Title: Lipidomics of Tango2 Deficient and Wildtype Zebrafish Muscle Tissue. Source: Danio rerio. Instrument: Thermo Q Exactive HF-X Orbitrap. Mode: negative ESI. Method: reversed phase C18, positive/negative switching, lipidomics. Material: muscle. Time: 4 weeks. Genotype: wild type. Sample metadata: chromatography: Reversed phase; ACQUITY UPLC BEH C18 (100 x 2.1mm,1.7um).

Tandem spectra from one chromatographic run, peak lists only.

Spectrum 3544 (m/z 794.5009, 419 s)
strong (>30%): 249.1864 277.2180
medium (5-30%): 93.0556 125.9651 164.1993 231.2680 245.1994 427.3921 446.8965 473.9012

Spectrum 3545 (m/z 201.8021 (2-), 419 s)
strong (>30%): 164.8356 166.8327 201.8018
medium (5-30%): 141.8674 159.8931 219.8454
weak (<5%): 159.8783 184.8761

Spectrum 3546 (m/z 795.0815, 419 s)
strong (>30%): 60.9249 249.1865 277.2188 281.2492 795.0778
medium (5-30%): 108.0760 213.0143 278.2227 278.9132 296.9816 420.0704 702.0582

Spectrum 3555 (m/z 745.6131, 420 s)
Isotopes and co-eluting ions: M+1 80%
strong (>30%): 54.0267 60.9281 86.8996 300.2892 702.3174 702.8621 726.7938

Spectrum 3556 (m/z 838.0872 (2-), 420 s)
strong (>30%): 58.5302 60.9326 60.9357 92.8895 92.8960 103.2002 213.7603 250.0209 421.0637 600.5609 709.5256 825.4702
medium (5-30%): 444.3336

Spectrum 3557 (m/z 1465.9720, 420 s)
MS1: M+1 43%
strong (>30%): 195.8841 711.2785

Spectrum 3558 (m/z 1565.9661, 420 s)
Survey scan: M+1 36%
strong (>30%): 169.7685 201.8881 301.7153 711.1831 711.3042

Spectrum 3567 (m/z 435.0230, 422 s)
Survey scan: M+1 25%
strong (>30%): 435.0233
weak (<5%): 50.0254 219.0989 219.1240 242.9510 327.0055 328.9828 347.0122 367.0231 374.9877 394.9969 415.0163

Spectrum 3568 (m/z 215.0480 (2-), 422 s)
strong (>30%): 125.8725
medium (5-30%): 116.9953 122.8938 126.8803 128.9953 157.8626 159.0421 166.9918 182.8589 194.9875 219.1183
weak (<5%): 170.8707 186.8971 195.0072

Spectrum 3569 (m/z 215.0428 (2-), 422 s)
strong (>30%): 125.8724 157.8625
medium (5-30%): 122.8937 126.8803 128.9950 166.9925 170.8703 182.8591 194.9876
weak (<5%): 159.0426 186.8976 195.0064 197.1187 219.0996

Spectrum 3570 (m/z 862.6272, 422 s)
strong (>30%): 60.9250 79.9351 213.0149 701.4782 701.6124

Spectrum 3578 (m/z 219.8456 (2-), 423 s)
strong (>30%): 219.8456
medium (5-30%): 160.8416
weak (<5%): 129.8665 159.8930 184.8763 201.8345 201.8808 202.8866
